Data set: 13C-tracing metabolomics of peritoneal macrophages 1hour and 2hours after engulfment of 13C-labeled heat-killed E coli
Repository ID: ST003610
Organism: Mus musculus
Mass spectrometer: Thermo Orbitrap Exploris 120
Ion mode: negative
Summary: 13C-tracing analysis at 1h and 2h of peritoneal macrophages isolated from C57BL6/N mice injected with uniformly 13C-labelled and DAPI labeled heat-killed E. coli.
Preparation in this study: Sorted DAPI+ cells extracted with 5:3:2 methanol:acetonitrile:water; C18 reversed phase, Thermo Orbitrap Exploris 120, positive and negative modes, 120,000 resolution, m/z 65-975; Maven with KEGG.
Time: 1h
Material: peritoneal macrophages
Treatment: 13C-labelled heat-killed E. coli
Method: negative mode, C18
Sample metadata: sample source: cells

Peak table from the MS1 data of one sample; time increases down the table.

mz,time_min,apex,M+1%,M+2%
305.033,1.90,1.2e5,-,-
476.979,1.90,1.1e5,-,-
284.108,1.90,1.0e5,-,-
360.065,1.90,9.2e4,-,-
392.977,1.90,9.0e4,-,-
283.137,1.90,3.1e5,13,-
534.985,1.90,2.5e5,-,-
239.067,1.90,2.1e5,-,-
118.927,1.90,2.0e5,-,-
271.155,1.90,1.2e5,-,-
442.993,1.90,1.0e5,-,-
401.218,1.90,8.1e4,-,-
355.195,1.90,7.2e4,-,-
552.367,1.90,7.2e4,-,-
174.887,1.91,1.9e5,-,-
238.098,1.91,1.5e5,-,-
275.072,1.91,1.1e5,-,-
162.104,1.91,7.1e4,-,-
403.198,1.91,6.2e4,-,-
138.020,1.91,3.4e5,-,-
287.223,1.91,1.8e5,-,-
329.197,1.91,1.8e5,-,-
289.070,1.91,1.2e5,-,-
256.192,1.91,1.1e5,-,-
282.207,1.92,4.1e5,-,-
129.092,1.92,4.0e5,-,-
601.323,1.92,2.4e5,36,-
490.130,1.92,1.0e5,-,-
389.296,1.92,8.5e4,-,-
146.035,1.92,6.2e4,-,-
347.226,1.92,5.9e4,-,-
93.824,1.92,5.8e4,-,-
309.153,1.92,3.8e5,22,-
295.086,1.92,3.1e5,-,-
569.366,1.92,2.8e5,-,-
307.159,1.92,2.2e5,-,-
177.092,1.92,1.4e5,-,-
351.217,1.92,1.3e5,-,-
619.289,1.92,1.1e5,-,-
118.933,1.92,9.1e4,-,-
162.931,1.92,6.7e4,-,-
357.192,1.92,6.2e4,-,-
301.202,1.92,6.1e4,-,-
125.900,1.92,5.7e4,-,-
329.234,1.92,4.9e5,21,-
355.112,1.92,4.0e5,23,45
120.032,1.92,3.6e5,-,-
197.808,1.92,3.1e5,-,-
150.002,1.92,2.1e5,-,-
195.811,1.92,2.1e5,-,-
199.805,1.92,1.7e5,-,-
255.822,1.92,1.3e5,-,-
112.015,1.92,9.2e4,-,-
435.242,1.92,7.4e4,-,-
196.134,1.92,7.2e4,-,-
391.197,1.92,6.7e4,-,-
159.939,1.92,5.7e4,-,-
791.334,1.93,6.3e5,42,-
222.121,1.93,5.8e5,-,-
365.140,1.93,5.2e5,22,-
194.987,1.93,3.1e5,-,-
437.071,1.93,2.7e5,-,-
257.133,1.93,1.9e5,-,-
705.426,1.93,1.4e5,-,-
382.131,1.93,1.4e5,-,-
681.335,1.93,1.2e5,-,-
595.313,1.93,1.2e5,-,-
323.107,1.93,1.1e5,-,-
257.819,1.93,1.1e5,-,-
266.147,1.93,1.1e5,-,-
74.289,1.93,9.5e4,-,-
492.127,1.93,9.4e4,-,-
673.420,1.93,8.2e4,-,-
167.837,1.93,8.1e4,-,-
365.073,1.93,8.1e4,-,-
168.030,1.93,7.5e4,-,-
417.231,1.93,7.4e4,-,-
499.126,1.93,7.2e4,-,-
118.016,1.93,6.6e4,-,-
311.981,1.93,6.6e4,-,-
238.913,1.93,6.5e4,-,-
397.078,1.93,4.0e5,-,-
277.144,1.93,3.5e5,-,-
583.381,1.93,2.3e5,-,-
153.869,1.93,2.0e5,-,-
558.333,1.93,1.2e5,-,-
94.981,1.93,1.1e5,-,-
251.114,1.93,9.9e4,-,-
195.103,1.93,5.8e4,-,-
155.866,1.94,1.4e5,-,-
331.176,1.94,1.1e5,-,-
443.066,1.94,8.7e4,-,-
872.694,1.94,8.4e4,-,-
447.172,1.94,6.3e4,-,-
103.040,1.94,4.1e5,-,-
169.087,1.94,2.1e5,-,-
321.174,1.94,2.1e5,-,-
543.445,1.94,1.9e5,-,-
255.160,1.94,1.5e5,-,-
343.995,1.94,1.4e5,-,-
455.276,1.94,6.9e4,-,-
257.176,1.95,5.0e5,-,-
77.792,1.95,1.2e5,-,-
519.354,1.95,8.5e4,-,-
425.071,1.95,7.8e4,-,-
259.119,1.95,7.4e4,-,-
812.544,1.95,7.2e4,-,-
96.020,1.95,6.5e4,-,-
531.248,1.95,6.5e4,-,-
323.169,1.95,4.6e5,-,-
396.146,1.95,1.7e5,-,-
571.289,1.95,1.4e5,-,-
404.292,1.95,1.2e5,-,-
358.127,1.95,8.0e4,-,-
559.336,1.95,5.8e4,-,-
216.854,1.96,6.7e5,-,-
369.127,1.96,6.5e5,23,42
645.327,1.96,4.9e5,30,-
165.056,1.96,3.1e5,-,-
695.351,1.96,2.7e5,55,-
183.012,1.96,2.6e5,-,-
152.035,1.96,1.8e5,-,-
609.329,1.96,1.3e5,-,-
605.352,1.96,1.3e5,-,-
375.272,1.96,9.1e4,-,-
141.092,1.96,9.0e4,-,-
447.143,1.96,7.1e4,-,-
584.384,1.96,7.1e4,-,-
79.957,1.96,6.6e4,-,-
163.080,1.96,6.1e4,-,-
236.105,1.96,5.2e5,-,-
719.442,1.96,4.1e5,54,-
877.371,1.96,4.0e5,42,-
77.792,1.96,2.3e5,-,-
451.087,1.96,2.0e5,-,-
631.311,1.96,1.2e5,-,-
343.071,1.96,9.9e4,-,-
389.288,1.96,9.2e4,-,-
345.228,1.96,7.4e4,-,-
305.216,1.97,5.9e5,11,-
329.153,1.97,4.2e5,-,-
343.213,1.97,4.1e5,23,-
221.155,1.97,2.8e5,-,-
375.308,1.97,2.0e5,-,-
331.150,1.97,1.6e5,-,-
220.147,1.97,1.2e5,-,-
270.208,1.97,3.6e5,-,-
291.160,1.97,1.9e5,-,-
597.305,1.97,1.6e5,-,-
287.186,1.97,1.3e5,-,-
383.044,1.97,1.1e5,-,-
417.155,1.97,9.2e4,-,-
341.179,1.97,8.5e4,-,-
405.268,1.97,3.6e5,-,-
183.012,1.97,2.6e5,-,-
284.223,1.97,2.4e5,-,-
332.174,1.97,2.0e5,-,-
135.042,1.97,1.5e5,-,-
93.824,1.97,1.3e5,-,-
431.177,1.97,1.2e5,-,-
342.173,1.97,1.2e5,-,-
281.249,1.97,1.0e5,-,-
241.217,1.97,8.5e4,-,-
401.302,1.98,5.3e5,32,-
387.287,1.98,3.9e5,-,-
337.184,1.98,3.0e5,-,-
637.360,1.98,2.8e5,47,-
359.262,1.98,1.9e5,-,-
394.175,1.98,1.1e5,-,-
329.197,1.98,9.9e4,-,-
383.143,1.98,5.4e5,-,-
659.342,1.98,2.0e5,-,-
963.408,1.98,1.8e5,-,-
483.273,1.98,1.4e5,-,-
93.001,1.98,1.3e5,-,-
155.108,1.98,1.2e5,-,-
214.859,1.98,1.2e5,-,-
404.255,1.98,8.9e4,-,-
315.181,1.98,8.3e4,-,-
355.107,1.98,7.5e4,-,-
421.227,1.99,6.0e5,24,-
733.457,1.99,5.7e5,50,15
651.376,1.99,4.9e5,53,-
673.358,1.99,3.3e5,47,-
183.012,1.99,2.2e5,-,-
385.140,1.99,2.1e5,-,-
389.237,1.99,1.7e5,-,-
297.047,1.99,1.6e5,-,-
327.218,1.99,1.6e5,-,-
147.959,1.99,1.2e5,-,-
229.181,1.99,6.4e5,16,-
393.172,1.99,5.6e5,-,-
323.190,1.99,3.8e5,-,-
709.366,1.99,3.2e5,47,-
509.288,1.99,1.8e5,-,-
410.162,1.99,1.7e5,-,-
93.021,1.99,1.6e5,-,-
217.854,1.99,1.3e5,-,-
269.176,1.99,1.3e5,-,-
308.198,1.99,1.2e5,-,-
299.081,1.99,1.2e5,-,-
521.119,1.99,9.3e4,-,-
375.270,1.99,9.1e4,-,-
441.253,2.00,6.6e5,-,-
329.233,2.00,3.3e5,-,-
359.171,2.00,1.0e5,-,-
919.961,2.00,9.0e4,-,-
485.279,2.00,4.0e5,-,-
501.111,2.00,1.7e5,-,-
529.305,2.00,1.7e5,-,-
371.084,2.00,1.6e5,-,-
93.824,2.00,1.5e5,-,-
384.147,2.00,1.2e5,-,-
284.268,2.00,1.2e5,-,-
345.228,2.00,9.5e4,-,-
391.197,2.00,7.0e4,-,-
160.936,2.01,2.6e5,-,-
215.051,2.01,1.9e5,-,-
289.054,2.01,1.4e5,-,-
573.331,2.01,9.4e4,-,-
112.999,2.01,8.8e4,-,-
285.065,2.01,8.2e4,-,-
776.543,2.01,7.8e4,-,-
166.051,2.01,7.0e4,-,-
341.044,2.01,5.1e5,-,-
407.187,2.01,2.4e5,-,-
403.195,2.01,1.7e5,-,-
399.156,2.01,1.3e5,-,-
421.156,2.01,8.5e4,-,-
269.212,2.01,7.5e4,-,-
305.067,2.01,4.9e5,-,-
747.473,2.01,4.6e5,43,-
439.125,2.01,4.1e5,32,-
397.158,2.01,3.4e5,-,-
524.299,2.01,3.3e5,-,-
412.172,2.01,3.3e5,-,-
473.403,2.01,2.7e5,46,-
679.407,2.01,2.0e5,-,-
343.041,2.01,1.5e5,-,-
424.178,2.01,1.4e5,-,-
665.392,2.01,1.3e5,-,-
687.374,2.01,1.2e5,-,-
393.312,2.01,1.1e5,-,-
84.800,2.01,9.2e4,-,-
813.548,2.01,8.6e4,-,-
367.231,2.01,7.6e4,-,-
448.167,2.01,7.0e4,-,-
389.292,2.02,4.6e5,-,-
271.192,2.02,3.0e5,-,-
375.278,2.02,2.8e5,-,-
118.927,2.02,2.5e5,-,-
841.579,2.02,2.2e5,-,-
723.382,2.02,2.1e5,-,-
299.187,2.02,1.8e5,-,-
161.914,2.02,1.7e5,-,-
912.464,2.02,1.2e5,-,-
444.198,2.02,1.2e5,-,-
845.674,2.02,8.0e4,-,-
361.010,2.02,6.3e4,-,-
305.176,2.02,3.2e5,-,-
237.150,2.02,3.0e5,-,-
523.217,2.02,1.1e5,-,-
373.278,2.02,6.7e4,-,-
497.129,2.03,1.7e5,-,-
83.025,2.03,1.1e5,-,-
389.255,2.03,9.5e4,-,-
229.145,2.03,2.3e5,-,-
408.269,2.03,2.2e5,-,-
966.514,2.03,1.5e5,-,-
436.241,2.03,1.1e5,-,-
248.080,2.03,1.1e5,-,-
315.218,2.03,7.3e4,-,-
311.117,2.04,6.5e5,-,-
224.028,2.04,4.5e5,-,-
353.215,2.04,3.5e5,-,-
853.579,2.04,1.2e5,-,-
503.108,2.04,1.0e5,-,-
102.957,2.04,9.4e4,-,-
301.202,2.04,7.4e4,-,-
445.187,2.04,3.4e5,-,-
349.091,2.04,2.3e5,-,-
363.221,2.04,2.0e5,-,-
93.824,2.04,1.7e5,-,-
911.461,2.04,1.6e5,-,-
384.176,2.04,1.6e5,-,-
425.240,2.04,1.2e5,-,-
832.607,2.04,1.2e5,-,-
443.225,2.04,1.1e5,-,-
844.491,2.04,1.0e5,-,-
285.171,2.04,1.0e5,-,-
404.255,2.04,9.7e4,-,-
194.906,2.04,9.7e4,-,-
287.223,2.04,8.5e4,-,-
306.179,2.04,8.4e4,-,-
702.596,2.04,8.3e4,-,-
425.258,2.05,6.3e5,-,-
826.561,2.05,3.0e5,-,-
351.221,2.05,2.6e5,-,-
321.211,2.05,2.6e5,-,-
97.328,2.05,2.6e5,-,-
435.279,2.05,1.9e5,-,-
283.192,2.05,1.8e5,-,-
819.496,2.05,1.7e5,-,-
367.270,2.05,9.5e4,-,-
115.076,2.05,8.9e4,-,-
413.231,2.05,7.4e4,-,-
968.024,2.05,7.4e4,-,-
345.283,2.05,1.2e5,-,-
497.168,2.05,8.5e4,-,-
271.228,2.05,7.5e4,-,-
749.572,2.06,1.7e5,-,-
191.108,2.06,1.5e5,-,-
911.962,2.06,1.4e5,-,-
372.138,2.06,1.1e5,-,-
397.235,2.06,7.4e4,-,-
80.002,2.06,1.7e5,-,-
539.326,2.06,8.0e4,-,-
221.067,2.06,7.9e4,-,-
940.463,2.06,5.2e5,73,-
903.463,2.06,3.6e5,72,-
958.518,2.06,3.3e5,-,-
919.457,2.06,3.1e5,91,-
195.139,2.06,3.1e5,-,-
97.328,2.06,2.7e5,-,-
666.060,2.06,2.4e5,-,-
395.246,2.06,2.1e5,-,-
93.824,2.06,1.9e5,-,-
285.065,2.06,1.5e5,-,-
513.310,2.06,1.1e5,-,-
255.160,2.06,9.4e4,-,-
489.278,2.07,6.6e5,-,-
223.134,2.07,3.5e5,-,-
946.011,2.07,2.0e5,-,-
967.016,2.07,1.4e5,-,-
112.999,2.07,1.0e5,-,-
403.138,2.07,9.2e4,-,-
347.094,2.08,5.5e5,-,-
371.244,2.08,2.3e5,-,-
341.233,2.08,1.6e5,-,-
147.959,2.08,1.6e5,-,-
418.271,2.08,1.0e5,-,-
285.207,2.08,6.5e5,-,-
169.123,2.08,3.2e5,-,-
341.091,2.08,2.0e5,-,-
846.622,2.08,1.4e5,-,-
228.169,2.08,1.1e5,-,-
165.019,2.08,1.1e5,-,-
885.549,2.08,8.1e4,-,-
959.019,2.09,3.3e5,94,-
430.182,2.09,3.1e5,-,-
299.223,2.09,2.9e5,-,-
123.902,2.09,1.8e5,-,-
723.517,2.09,1.8e5,-,-
359.120,2.09,1.7e5,-,-
159.939,2.09,1.3e5,-,-
312.117,2.09,1.3e5,-,-
533.370,2.09,1.2e5,-,-
904.968,2.09,9.4e4,-,-
389.288,2.09,2.5e5,-,-
207.139,2.09,1.6e5,-,-
850.560,2.09,1.3e5,-,-
772.529,2.09,1.3e5,-,-
867.595,2.09,1.2e5,-,-
121.016,2.09,1.2e5,-,-
865.579,2.09,9.3e4,-,-
758.498,2.09,7.9e4,-,-
375.309,2.10,6.1e5,-,-
97.328,2.10,4.1e5,-,-
852.575,2.10,2.0e5,-,-
872.694,2.10,2.0e5,-,-
161.022,2.10,2.0e5,-,-
299.044,2.10,1.7e5,-,-
480.119,2.10,1.3e5,-,-
248.080,2.10,1.2e5,-,-
456.271,2.10,1.2e5,-,-
840.576,2.10,4.3e5,-,-
241.181,2.10,4.1e5,-,-
357.247,2.10,2.9e5,-,-
631.516,2.10,2.4e5,-,-
762.529,2.10,1.6e5,-,-
945.509,2.10,1.6e5,-,-
843.988,2.10,1.5e5,-,-
297.207,2.10,1.3e5,-,-
413.174,2.10,1.3e5,-,-
407.061,2.10,9.2e4,-,-
442.266,2.10,8.5e4,-,-
173.118,2.10,6.6e4,-,-
802.560,2.11,6.5e5,-,-
571.327,2.11,5.3e5,-,-
959.524,2.11,4.0e5,49,-
857.675,2.11,3.0e5,72,-
93.824,2.11,2.6e5,-,-
565.396,2.11,2.1e5,-,-
748.528,2.11,2.1e5,-,-
160.038,2.11,2.0e5,-,-
590.338,2.11,1.6e5,-,-
523.295,2.11,1.6e5,-,-
425.240,2.11,1.6e5,-,-
393.223,2.11,1.5e5,-,-
818.548,2.11,1.4e5,-,-
